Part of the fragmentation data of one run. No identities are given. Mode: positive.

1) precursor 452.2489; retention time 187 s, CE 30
x <- c(88.9341, 89.0602, 97.0645, 123.1164, 133.0861, 141.0714, 185.9055, 262.1139)
h <- c(58, 69, 100, 80, 75, 62, 61, 77)

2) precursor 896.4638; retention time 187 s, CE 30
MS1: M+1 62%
x <- c(155.1070, 184.0731, 225.1117, 395.2065, 463.6843, 713.4432)
h <- c(7, 97, 100, 28, 5, 21)

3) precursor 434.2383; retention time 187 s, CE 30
x <- c(59.0605, 88.1121, 97.0646, 123.0801, 156.9566)
h <- c(91, 100, 69, 62, 55)

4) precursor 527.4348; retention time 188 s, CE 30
x <- c(85.1012, 88.1121, 89.0598, 133.0855, 184.0740, 279.2872)
h <- c(36, 35, 100, 82, 70, 32)

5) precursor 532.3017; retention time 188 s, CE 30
x <- c(59.0606, 63.9236, 88.1120, 120.0907, 131.0330, 268.1155, 390.2486, 391.2849, 508.4542)
h <- c(36, 29, 52, 38, 29, 28, 60, 100, 31)

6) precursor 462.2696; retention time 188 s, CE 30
x <- c(64.0650, 87.9615, 88.1120, 97.0647, 121.1008, 169.0880, 179.1743)
h <- c(43, 44, 100, 75, 53, 52, 42)

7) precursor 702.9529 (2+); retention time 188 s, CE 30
x <- c(166.1587, 184.0732, 202.1071, 216.1225, 298.2004, 312.7150, 495.3409, 636.9344, 702.9530, 1107.7040)
h <- c(15, 100, 27, 29, 16, 30, 16, 15, 83, 19)

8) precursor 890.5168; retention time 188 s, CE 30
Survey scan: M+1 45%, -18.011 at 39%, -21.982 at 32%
x <- c(184.0731)
h <- c(100)

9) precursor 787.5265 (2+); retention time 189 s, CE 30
x <- c(166.1594, 184.0730, 184.1698, 202.1070, 341.2433, 423.3218, 617.9078, 636.9375, 737.4878, 787.5300)
h <- c(11, 64, 16, 16, 22, 11, 11, 12, 10, 100)

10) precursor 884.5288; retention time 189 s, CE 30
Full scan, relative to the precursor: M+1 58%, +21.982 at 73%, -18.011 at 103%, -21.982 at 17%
x <- c(184.0732)
h <- c(100)

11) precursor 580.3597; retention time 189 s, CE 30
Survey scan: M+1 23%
x <- c(78.8919, 184.0730, 216.1259)
h <- c(6, 100, 7)

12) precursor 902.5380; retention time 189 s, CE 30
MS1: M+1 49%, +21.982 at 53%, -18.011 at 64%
x <- c(184.0731, 185.0772)
h <- c(100, 5)

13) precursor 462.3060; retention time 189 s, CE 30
x <- c(51.0661, 61.9794, 88.1119, 99.0433, 139.1582, 432.8313, 458.3695)
h <- c(48, 40, 100, 47, 49, 45, 41)

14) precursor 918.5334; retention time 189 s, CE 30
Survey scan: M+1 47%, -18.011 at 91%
x <- c(184.0731)
h <- c(100)

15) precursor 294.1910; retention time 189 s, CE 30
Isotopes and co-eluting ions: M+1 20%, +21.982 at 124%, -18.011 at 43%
x <- c(50.2479, 84.5056, 153.8458, 161.2861)
h <- c(98, 97, 91, 100)

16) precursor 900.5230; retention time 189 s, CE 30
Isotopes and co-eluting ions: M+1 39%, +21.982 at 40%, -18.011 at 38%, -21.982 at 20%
x <- c(184.0731)
h <- c(100)

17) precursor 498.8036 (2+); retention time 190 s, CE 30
x <- c(123.1166, 202.1070, 216.1226, 284.6841, 285.1821, 391.7435, 392.2462, 485.2870, 498.8026, 699.4050)
h <- c(41, 17, 100, 31, 15, 55, 23, 16, 38, 27)

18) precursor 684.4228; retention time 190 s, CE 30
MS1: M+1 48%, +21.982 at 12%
x <- c(184.0730, 684.4263)
h <- c(100, 5)

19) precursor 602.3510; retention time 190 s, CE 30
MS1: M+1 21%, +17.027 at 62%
x <- c(119.0856, 169.0020, 185.0559, 393.8954)
h <- c(100, 13, 13, 16)

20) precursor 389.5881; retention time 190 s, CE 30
x <- c(59.0604, 87.0679, 88.1118, 123.1171, 139.1088, 143.0938, 169.0865, 184.1335, 202.1077)
h <- c(60, 44, 83, 100, 44, 70, 51, 69, 95)

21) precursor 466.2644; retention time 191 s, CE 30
x <- c(71.0854, 88.1119, 120.8628, 127.8548, 171.8954, 257.0988, 325.2755)
h <- c(60, 65, 61, 54, 60, 65, 100)

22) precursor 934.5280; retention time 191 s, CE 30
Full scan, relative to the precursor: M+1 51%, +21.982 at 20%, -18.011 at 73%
x <- c(184.0732)
h <- c(100)

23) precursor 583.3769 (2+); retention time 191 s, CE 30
x <- c(123.1167, 184.1691, 202.1074, 216.1230, 284.6830, 334.7272, 375.7672, 476.3168, 476.8181, 583.3765)
h <- c(24, 15, 16, 36, 17, 19, 23, 49, 28, 100)

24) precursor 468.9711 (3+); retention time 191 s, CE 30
x <- c(202.1077, 216.1226, 283.1751, 284.6835, 312.7142, 391.7443, 397.5996, 397.9350, 468.9698, 485.2883)
h <- c(100, 92, 83, 74, 69, 54, 54, 51, 91, 49)

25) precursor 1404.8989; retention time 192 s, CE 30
x <- c(166.1591, 184.0744, 298.2011, 341.2458, 423.3213, 581.3848, 706.5011, 864.5529, 989.6787, 1404.9010)
h <- c(42, 20, 30, 14, 14, 22, 11, 13, 14, 100)

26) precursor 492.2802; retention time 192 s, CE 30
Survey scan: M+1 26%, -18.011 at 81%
x <- c(59.0605, 97.0651, 123.0799, 146.9819, 346.3331, 363.1705)
h <- c(72, 56, 72, 77, 58, 100)

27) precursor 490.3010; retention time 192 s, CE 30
x <- c(54.7463, 83.5007, 84.5838, 88.1116, 99.0442, 118.5437, 246.7010, 250.5284, 333.1500)
h <- c(50, 51, 46, 100, 82, 48, 47, 48, 56)

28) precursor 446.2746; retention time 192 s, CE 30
x <- c(59.0607, 86.9476, 88.1122, 102.1276, 123.1159, 199.2442, 253.1495, 393.8428)
h <- c(41, 44, 100, 46, 40, 44, 46, 39)

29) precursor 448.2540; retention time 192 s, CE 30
x <- c(50.8155, 88.1121, 92.5938, 99.0439, 128.6288, 161.4541, 218.0343)
h <- c(35, 100, 40, 59, 35, 38, 35)

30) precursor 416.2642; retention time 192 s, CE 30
x <- c(88.1118, 119.0847, 192.8561, 283.2615)
h <- c(28, 19, 21, 100)

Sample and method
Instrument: Thermo Orbitrap ID-X Tribrid
Sample: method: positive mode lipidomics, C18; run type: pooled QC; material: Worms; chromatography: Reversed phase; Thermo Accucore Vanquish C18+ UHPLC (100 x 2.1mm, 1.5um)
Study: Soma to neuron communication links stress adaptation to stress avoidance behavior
